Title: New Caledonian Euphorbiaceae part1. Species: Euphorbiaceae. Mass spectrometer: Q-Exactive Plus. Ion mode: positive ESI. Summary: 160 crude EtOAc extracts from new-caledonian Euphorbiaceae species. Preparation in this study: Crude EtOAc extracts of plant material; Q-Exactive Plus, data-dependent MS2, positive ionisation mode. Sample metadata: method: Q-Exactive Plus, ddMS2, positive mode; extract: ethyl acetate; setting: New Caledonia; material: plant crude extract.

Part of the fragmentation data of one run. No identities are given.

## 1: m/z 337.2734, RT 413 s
```
55.0549  320
57.0341  302
67.0548  748
69.0705  576
81.0703  999
83.0859  446
93.0702  232
95.0858  970
97.1015  213
107.0859  190
109.1014  525
121.1013  187
123.1168  250
133.1013  170
```

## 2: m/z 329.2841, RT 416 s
```
69.0705  462
81.0704  999
93.0370  254
93.0702  285
95.0859  666
107.0858  419
109.1014  460
119.0858  355
121.1014  508
133.1013  374
135.1168  320
147.1169  394
149.1323  253
161.1325  314
```

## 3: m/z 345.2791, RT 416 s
```
69.0706  400
81.0704  814
93.0703  531
95.0859  999
107.0857  672
109.1015  924
119.0856  414
121.1013  799
133.1010  418
135.1170  514
145.1011  320
147.1169  413
161.1322  356
173.1327  332
```

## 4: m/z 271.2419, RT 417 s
```
81.0703  611
95.0859  640
105.0701  298
107.0857  385
109.1014  582
121.1012  381
123.1169  337
135.1168  343
147.1168  460
149.1324  391
161.1322  655
175.1481  437
215.1793  384
271.2417  999
```

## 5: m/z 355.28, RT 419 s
```
67.0549  471
69.0705  522
81.0705  999
83.0860  409
93.0705  303
95.0860  903
97.1017  291
107.0860  343
109.1016  673
121.1015  486
123.1170  364
135.1169  324
245.2262  263
355.2823  987
```

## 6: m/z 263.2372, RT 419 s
```
67.0549  712
69.0706  226
79.0548  148
81.0705  999
83.0861  202
93.0704  239
95.0860  963
107.0859  168
109.1015  572
121.1015  257
123.1171  253
133.1014  160
245.2265  169
263.2371  194
```

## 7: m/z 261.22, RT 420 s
```
69.0704  639
81.0703  591
95.0859  777
107.0857  571
109.0650  621
109.1013  597
119.0856  611
121.1012  674
147.1167  501
161.1324  459
173.1324  453
203.1796  491
243.2105  690
261.2210  999
```

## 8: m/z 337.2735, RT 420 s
```
55.0549  279
57.0342  290
67.0548  666
69.0704  515
81.0703  992
83.0859  433
93.0702  215
95.0858  999
97.1015  241
107.0857  195
109.1013  630
121.1013  224
123.1168  267
133.1013  148
```

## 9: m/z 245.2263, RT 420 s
```
67.0548  407
81.0703  559
91.0546  310
93.0702  454
95.0858  630
107.0858  427
119.0856  428
121.1012  634
133.1011  772
147.1167  546
161.1323  846
163.1480  395
175.1480  490
245.2261  999
```

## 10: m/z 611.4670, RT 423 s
```
55.0549  413
67.0548  671
69.0705  645
81.0703  999
93.0702  544
95.0858  848
107.0857  451
109.1011  602
119.0851  418
121.1011  557
145.1010  570
159.1166  496
171.1166  396
199.1471  364
```

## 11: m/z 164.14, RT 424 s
```
72.9376  206
90.9481  81
107.0858  26
113.9638  790
115.9432  24
131.9741  191
164.1432  999
```

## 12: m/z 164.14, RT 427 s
```
72.9376  172
90.9480  78
113.9638  657
131.9741  181
164.1431  999
```

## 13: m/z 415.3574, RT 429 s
```
69.0704  449
81.0704  651
93.0704  506
95.0859  999
107.0858  545
109.1014  756
119.0857  330
121.1014  827
123.1171  291
133.1014  369
135.1169  519
147.1168  426
149.1323  451
161.1324  360
```

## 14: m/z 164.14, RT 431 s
```
72.9376  211
90.9481  88
99.9483  24
107.0858  23
113.9639  740
131.9742  196
164.1433  999
```

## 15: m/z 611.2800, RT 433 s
```
477.2205  284
486.2394  415
500.2163  222
504.2493  383
516.2482  510
522.2629  245
532.2437  999
533.2465  308
550.2540  267
551.2608  588
552.2629  187
560.2382  528
561.2407  195
592.2646  317
```

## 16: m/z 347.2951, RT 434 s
```
69.0705  894
81.0704  974
83.0860  232
93.0705  551
95.0859  972
105.0703  251
107.0863  417
109.1016  588
119.0859  443
121.1014  999
123.1171  230
133.1014  294
135.1172  485
175.1487  474
```

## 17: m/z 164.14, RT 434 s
```
72.9377  207
90.9481  74
113.9639  760
131.9743  205
164.1433  999
```

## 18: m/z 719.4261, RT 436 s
```
94.0270  12
163.0482  12
301.1787  11
344.2218  9
370.1993  86
441.2365  197
442.2407  25
719.4247  999
```

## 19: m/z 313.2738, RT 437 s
```
55.0549  118
57.0342  301
57.0706  999
67.0549  164
69.0705  257
71.0861  775
81.0704  328
83.0860  264
85.1017  441
95.0859  485
97.1016  141
109.1014  242
123.1171  92
313.2742  109
```

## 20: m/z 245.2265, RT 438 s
```
81.0704  232
95.0859  374
107.0858  220
109.1014  354
121.1013  270
123.1170  294
135.1168  292
149.1325  327
161.1325  285
163.1481  418
175.1481  489
189.1638  538
203.1794  224
245.2263  999
```

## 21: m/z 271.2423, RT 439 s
```
81.0704  376
95.0859  604
107.0858  412
109.1014  577
119.0857  263
121.1014  440
135.1169  448
149.1325  326
161.1325  337
163.1482  277
175.1483  336
201.1638  267
215.1794  388
271.2419  999
```

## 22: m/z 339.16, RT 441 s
```
132.9957  146
159.0112  194
169.0316  185
171.0113  220
172.9902  194
173.0267  194
176.9853  518
185.0271  168
187.0060  314
189.0057  168
191.0009  999
201.0220  180
205.0166  277
227.0372  176
```

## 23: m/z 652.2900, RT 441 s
```
487.2133  374
488.2173  197
499.2132  167
500.2218  129
513.1922  106
517.2227  269
518.2280  178
545.2464  121
563.2662  133
564.2705  103
573.2509  999
574.2543  744
601.2452  167
602.2489  144
```

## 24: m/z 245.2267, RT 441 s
```
81.0704  304
95.0859  426
109.1014  357
119.0857  284
121.1013  334
133.1012  346
135.1168  323
147.1168  342
149.1325  319
161.1324  413
163.1480  415
175.1481  474
189.1638  426
245.2263  999
```

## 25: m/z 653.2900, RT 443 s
```
487.2110  123
488.2162  324
489.2226  122
500.2168  141
501.2290  77
502.2363  64
518.2239  111
546.2504  97
573.2509  81
574.2535  999
575.2588  533
576.2650  62
602.2476  143
603.2548  84
```

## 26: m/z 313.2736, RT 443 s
```
55.0549  93
57.0342  293
57.0706  999
67.0549  144
69.0705  152
71.0861  738
81.0704  236
83.0860  208
85.1016  429
89.0602  75
95.0859  382
97.1015  110
109.1014  173
313.2741  119
```

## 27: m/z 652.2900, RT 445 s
```
486.2041  69
487.2125  392
488.2161  205
499.2125  164
500.2210  124
517.2184  84
518.2244  69
545.2462  104
546.2492  72
573.2501  999
574.2532  732
575.2580  86
601.2440  130
602.2482  96
```

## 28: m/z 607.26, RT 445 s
```
474.2429  329
475.2061  323
483.2181  359
484.2251  260
485.2335  265
487.2131  696
501.2290  933
502.2356  586
513.2291  311
529.2241  999
530.2276  227
547.2344  497
561.2492  224
589.2446  430
```

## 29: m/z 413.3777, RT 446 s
```
57.0706  377
69.0705  494
71.0861  418
81.0704  683
95.0859  784
105.0702  446
107.0858  384
109.1014  509
133.1013  435
147.1168  436
159.1167  999
161.1324  387
173.1323  499
395.3673  409
```

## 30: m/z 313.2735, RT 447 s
```
55.0549  104
57.0342  272
57.0706  999
64.0125  113
67.0549  155
69.0704  170
71.0861  744
81.0704  243
83.0859  172
85.1016  417
95.0859  360
97.1015  109
109.1015  182
313.2754  116
```

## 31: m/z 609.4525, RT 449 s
```
67.0548  725
81.0704  887
93.0702  663
95.0859  999
107.0858  601
109.1014  541
121.1014  516
133.1013  483
145.1010  555
157.1009  482
159.1168  543
171.1168  498
185.1324  488
609.4527  503
```

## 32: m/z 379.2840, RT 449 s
```
55.0549  182
64.0596  123
67.0548  760
69.0704  305
79.0547  169
81.0703  999
83.0859  188
93.0703  266
95.0858  966
107.0858  167
109.1013  438
121.1013  171
123.1169  190
133.1012  161
```

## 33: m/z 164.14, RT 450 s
```
72.9377  163
90.9482  65
107.0858  27
113.9640  651
131.9743  160
164.1434  999
```

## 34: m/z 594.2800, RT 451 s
```
447.2157  50
460.2250  139
461.2318  172
462.2370  65
492.2545  42
505.2191  86
506.2222  37
533.2551  999
534.2581  597
535.2614  56
564.2368  38
565.2780  30
594.2791  511
```

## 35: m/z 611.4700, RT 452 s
```
67.0549  895
81.0704  999
93.0704  709
95.0860  975
105.0702  475
107.0859  593
109.1015  643
119.0857  593
121.1014  655
133.1012  610
135.1170  447
145.1011  543
147.1168  462
159.1168  465
```

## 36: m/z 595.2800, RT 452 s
```
448.2195  39
460.2220  58
461.2290  144
462.2353  143
463.2404  40
493.2590  36
506.2228  74
533.2560  80
534.2582  999
535.2611  423
536.2637  34
565.2382  34
566.2794  30
595.2822  369
```

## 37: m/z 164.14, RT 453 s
```
72.9377  173
90.9481  73
107.0858  29
113.9639  704
131.9743  182
164.1434  999
```

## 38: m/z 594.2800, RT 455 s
```
447.2172  54
460.2246  139
461.2314  171
462.2362  62
492.2544  35
505.2198  89
506.2214  46
533.2551  999
534.2582  615
535.2615  58
564.2374  41
594.2790  540
```

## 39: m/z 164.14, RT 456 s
```
72.9377  171
90.9481  69
107.0859  21
113.9639  665
131.9743  163
164.1434  999
```

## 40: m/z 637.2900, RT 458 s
```
447.2141  74
448.2204  115
475.2081  139
476.2146  199
488.2165  109
502.2317  56
520.2424  69
548.2791  325
549.2823  136
575.2655  96
576.2686  999
577.2719  435
608.2968  104
637.2949  79
```

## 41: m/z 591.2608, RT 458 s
```
472.2264  36
473.2325  36
487.2506  50
503.2542  39
531.2393  999
532.2432  213
563.2708  32
591.2602  775
```

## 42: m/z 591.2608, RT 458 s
```
460.2171  38
461.2305  38
472.2256  45
473.2318  60
475.2534  40
487.2496  76
488.2547  45
490.2368  37
503.2434  43
531.2393  999
532.2426  668
533.2534  427
562.2223  40
591.2600  832
```

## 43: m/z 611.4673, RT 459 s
```
67.0548  736
69.0705  455
79.0547  406
81.0703  999
93.0702  613
95.0859  875
107.0857  516
109.1014  546
119.0856  531
121.1013  463
131.0856  468
133.1012  463
145.1011  526
159.1168  503
```

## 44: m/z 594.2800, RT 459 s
```
460.2243  100
461.2313  144
462.2356  59
505.2171  46
533.2545  999
534.2578  631
535.2607  62
594.2781  249
```

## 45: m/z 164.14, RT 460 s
```
72.9376  146
90.9480  66
113.9638  572
131.9742  146
164.1432  999
```

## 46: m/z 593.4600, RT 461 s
```
460.2253  76
461.2317  107
505.2177  36
533.2549  999
534.2579  239
565.2830  32
```

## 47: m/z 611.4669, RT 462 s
```
67.0548  782
69.0705  447
81.0703  999
83.0859  479
93.0702  702
95.0858  997
107.0857  493
109.1014  640
119.0857  533
121.1012  496
131.0855  485
133.1011  434
145.1010  612
159.1166  588
```

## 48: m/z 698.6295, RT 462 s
```
60.0450  999
67.0548  210
69.0704  179
81.0703  346
83.0860  207
93.0702  169
95.0858  399
97.1015  176
107.0859  150
109.1014  195
119.0855  144
133.1009  135
262.2525  585
280.2632  361
```

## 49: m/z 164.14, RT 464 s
```
72.9376  153
90.9480  70
113.9637  614
131.9741  163
164.1431  999
```

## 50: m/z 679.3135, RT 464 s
```
459.2164  95
473.2343  80
485.2341  168
503.2455  83
513.2281  69
515.2442  123
531.2392  382
532.2429  58
559.2340  198
591.2686  57
601.2812  999
602.2844  172
629.2760  243
661.3024  57
```

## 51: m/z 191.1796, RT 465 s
```
55.0550  45
69.0705  186
81.0705  89
83.0861  98
93.0704  166
95.0860  591
97.1017  83
107.0859  316
109.1016  289
121.1015  640
123.1171  52
135.1170  518
149.1326  140
191.1796  999
```

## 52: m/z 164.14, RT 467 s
```
72.9378  247
90.9482  88
113.9641  877
131.9745  203
164.1436  999
```

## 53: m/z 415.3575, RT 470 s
```
69.0705  637
81.0704  871
93.0703  608
95.0860  999
107.0859  629
109.1015  810
111.1171  478
119.0858  440
121.1014  883
133.1013  495
135.1168  694
147.1168  426
149.1325  433
161.1325  393
```

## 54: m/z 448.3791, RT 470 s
```
67.0549  354
69.0705  387
81.0704  999
93.0703  783
95.0859  897
105.0702  479
107.0859  757
109.1015  659
119.0855  474
121.1014  523
133.1013  399
135.1169  399
147.1170  336
161.1323  371
```

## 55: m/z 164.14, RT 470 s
```
72.9376  238
90.9479  82
113.9637  884
131.9741  199
164.1431  999
```

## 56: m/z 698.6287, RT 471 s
```
57.0705  155
60.0450  999
67.0548  235
69.0704  179
81.0703  327
83.0860  197
95.0858  399
97.1015  152
109.1014  223
119.0856  155
133.1012  140
262.2526  613
280.2632  364
298.2735  148
```

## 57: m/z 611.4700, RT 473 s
```
67.0549  458
69.0705  247
79.0548  293
81.0704  617
93.0703  349
95.0860  563
107.0859  303
109.1015  273
119.0856  289
121.1014  320
133.1013  291
135.1170  264
145.1011  270
283.2632  999
```

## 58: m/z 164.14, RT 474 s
```
72.9376  205
90.9480  72
113.9638  785
131.9741  180
164.1432  999
```

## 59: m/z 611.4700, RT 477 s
```
67.0548  782
79.0547  498
81.0703  999
93.0703  733
95.0858  905
107.0858  638
109.1015  572
119.0856  553
121.1012  593
131.0856  441
133.1010  517
147.1166  517
159.1169  458
283.2632  721
```

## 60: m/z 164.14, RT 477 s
```
72.9378  157
90.9482  57
107.0859  23
113.9640  604
131.9744  141
164.1435  999
```

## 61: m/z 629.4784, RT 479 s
```
67.0549  631
71.0861  786
79.0547  469
81.0704  999
93.0702  951
95.0859  872
99.0808  584
105.0701  484
107.0857  644
109.1013  510
121.1012  601
133.1011  480
135.1169  595
179.1429  643
```

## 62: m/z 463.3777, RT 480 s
```
57.0706  497
69.0704  513
71.0861  381
81.0703  299
83.0860  336
95.0859  251
97.1015  280
107.0858  227
137.0596  459
139.0753  467
151.0752  254
177.0908  999
179.0699  424
445.3666  465
```

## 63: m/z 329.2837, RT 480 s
```
69.0704  429
81.0703  746
93.0703  406
95.0859  999
107.0857  557
109.0650  384
109.1013  978
119.0857  443
121.1012  516
123.1169  524
135.1168  394
147.1165  394
149.1324  389
161.1324  420
```

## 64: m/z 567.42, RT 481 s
```
81.0704  370
93.0703  530
105.0701  559
107.0858  531
119.0857  999
121.1013  456
131.0856  376
133.1012  635
145.1011  968
147.1167  332
157.1011  522
159.1167  462
171.1167  412
173.1324  365
```

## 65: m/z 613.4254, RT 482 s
```
81.0704  576
93.0703  603
95.0859  355
105.0702  773
107.0858  594
109.1014  395
119.0857  999
121.1013  740
131.0854  360
133.1012  751
145.1012  864
147.1168  512
157.1012  525
159.1169  452
```

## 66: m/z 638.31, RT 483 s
```
459.2125  73
473.2332  239
474.2372  118
485.2337  112
486.2451  77
503.2441  91
515.2433  65
531.2314  78
549.2872  84
559.2708  999
560.2739  689
561.2783  68
587.2652  196
588.2683  144
```

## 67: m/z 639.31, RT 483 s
```
460.2161  59
473.2318  74
474.2366  214
475.2406  68
486.2383  116
487.2406  59
504.2482  86
532.2337  71
550.2907  75
559.2709  93
560.2740  999
561.2770  425
588.2681  209
589.2713  98
```

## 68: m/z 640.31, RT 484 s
```
473.2322  49
474.2358  92
475.2400  160
487.2428  95
505.2516  68
517.2515  50
533.2499  53
551.2938  67
559.2703  77
560.2740  165
561.2770  999
562.2796  247
589.2714  211
590.2740  64
```

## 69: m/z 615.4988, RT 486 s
```
67.0549  553
69.0705  553
81.0703  999
93.0703  700
95.0859  988
105.0701  493
107.0858  740
109.1014  664
119.0857  675
121.1013  776
133.1012  646
135.1169  435
145.1012  511
147.1168  448
```

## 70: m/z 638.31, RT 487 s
```
459.2132  67
473.2338  226
474.2380  114
485.2346  101
486.2466  85
503.2441  74
515.2443  56
531.2319  80
549.2876  62
559.2719  999
560.2750  668
561.2778  73
587.2665  202
588.2706  130
```

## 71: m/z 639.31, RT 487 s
```
460.2159  63
473.2305  82
474.2362  212
475.2401  63
486.2375  118
504.2480  63
516.2468  54
532.2473  70
550.2903  64
559.2709  81
560.2733  999
561.2762  409
588.2675  212
589.2702  95
```

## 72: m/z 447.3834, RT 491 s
```
57.0706  291
69.0705  236
71.0861  232
83.0860  175
95.0859  145
131.0856  333
137.0599  177
137.0961  324
149.0961  272
164.0831  363
165.0911  999
166.0944  222
177.0910  532
205.1224  127
```

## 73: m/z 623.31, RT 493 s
```
460.2195  55
461.2286  124
462.2350  159
463.2393  34
474.2372  49
534.2540  130
535.2570  44
561.2870  70
562.2884  999
563.2913  346
576.2667  30
594.2750  99
595.2795  37
623.3121  165
```

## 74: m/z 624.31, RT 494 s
```
460.2212  33
461.2263  89
462.2322  134
463.2379  132
475.2395  49
489.2560  32
534.2538  38
535.2575  138
561.2850  50
562.2900  127
563.2912  999
564.2941  240
595.2780  100
624.3149  117
```

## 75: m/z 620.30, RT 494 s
```
459.2160  60
460.2238  83
461.2324  136
473.2328  51
487.2502  32
533.2510  121
561.2850  999
593.2720  95
```

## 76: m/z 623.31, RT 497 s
```
460.2223  62
461.2291  118
462.2359  161
463.2402  41
474.2377  48
488.2532  33
534.2547  136
535.2573  37
561.2886  69
562.2894  999
563.2922  352
594.2759  105
595.2790  35
623.3131  168
```

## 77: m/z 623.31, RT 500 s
```
434.2418  30
460.2212  43
461.2297  105
462.2364  156
463.2393  37
474.2373  38
534.2548  97
561.2871  72
562.2894  999
563.2924  338
594.2764  46
623.3132  61
```

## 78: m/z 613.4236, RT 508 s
```
81.0705  698
93.0704  669
95.0860  648
105.0704  709
107.0859  615
109.1015  581
119.0858  999
121.1015  607
131.0858  423
133.1014  788
145.1014  956
147.1170  470
157.1013  569
159.1170  503
```

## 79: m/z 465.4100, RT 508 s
```
69.0706  490
81.0705  831
93.0704  379
95.0860  999
107.0860  637
109.1015  794
119.0859  368
121.1015  780
123.1170  472
133.1014  438
135.1170  484
147.1169  413
149.1328  383
161.1329  346
```

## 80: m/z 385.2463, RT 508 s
```
57.0707  57
71.0863  50
102.0126  392
118.9734  58
160.9953  752
273.1206  999
274.1230  55
385.2457  324
```

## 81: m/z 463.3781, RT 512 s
```
57.0705  434
69.0704  271
71.0860  373
81.0703  213
83.0859  212
85.1016  247
95.0858  224
97.1015  170
109.1012  156
123.0804  126
125.0596  150
127.0753  414
139.0752  999
177.0907  160
```

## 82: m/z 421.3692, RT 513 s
```
57.0707  334
69.0706  478
71.0862  276
81.0705  311
83.0861  401
95.0860  399
97.1017  291
109.1015  250
139.0756  999
141.0547  214
181.1227  182
195.1383  262
207.1383  261
403.3579  292
```

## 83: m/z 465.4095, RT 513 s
```
69.0705  536
81.0703  999
93.0703  447
95.0859  995
107.0857  564
109.1014  857
119.0856  410
121.1011  657
123.1171  450
133.1012  519
147.1167  443
149.1324  362
159.1162  394
161.1321  480
```

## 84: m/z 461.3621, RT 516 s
```
57.0705  885
69.0704  675
71.0861  782
81.0703  968
83.0859  514
95.0859  826
97.1014  399
109.1014  531
137.0596  999
159.1168  416
173.0959  831
187.1115  814
205.1219  432
311.2941  531
```

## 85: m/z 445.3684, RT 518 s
```
57.0706  706
69.0705  593
71.0861  510
81.0704  304
83.0861  416
85.1017  281
95.0859  384
97.1016  354
109.0652  219
109.1016  293
137.0597  999
151.0755  499
165.0910  427
417.3732  337
```

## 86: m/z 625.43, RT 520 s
```
81.0703  538
93.0701  482
95.0858  463
105.0701  650
107.0857  671
109.1013  486
119.0856  999
121.1012  875
131.0853  420
133.1010  767
145.1010  984
157.1010  631
159.1166  454
209.1321  409
```

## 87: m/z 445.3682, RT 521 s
```
55.0550  233
57.0706  531
69.0705  826
71.0861  412
81.0704  494
83.0861  595
85.1018  234
95.0859  471
97.1016  422
107.0859  280
109.1015  340
111.1171  260
139.0754  999
165.0909  442
```

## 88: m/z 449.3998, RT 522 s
```
57.0704  488
69.0704  480
71.0860  461
81.0702  317
83.0858  652
95.0858  492
97.1014  586
137.0958  409
139.0750  999
165.0908  568
179.1423  317
193.1588  326
403.3929  727
431.3898  529
```

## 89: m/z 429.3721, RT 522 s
```
57.0706  304
69.0704  213
71.0861  205
81.0703  201
83.0860  169
85.1014  144
95.0858  255
109.1013  135
163.1116  169
165.0908  999
177.0917  110
191.1064  152
205.1220  164
311.2945  248
```

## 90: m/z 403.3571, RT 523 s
```
57.0706  483
69.0705  243
71.0862  410
81.0704  192
83.0859  223
85.1017  217
89.0602  320
95.0861  207
135.0804  203
137.0596  999
137.0961  355
139.0750  352
283.2625  509
284.2667  168
```

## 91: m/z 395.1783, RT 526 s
```
57.0710  35
69.0710  43
81.0710  44
89.0608  36
95.0867  44
98.0976  999
109.1023  41
119.0867  32
182.1552  150
311.1194  505
```
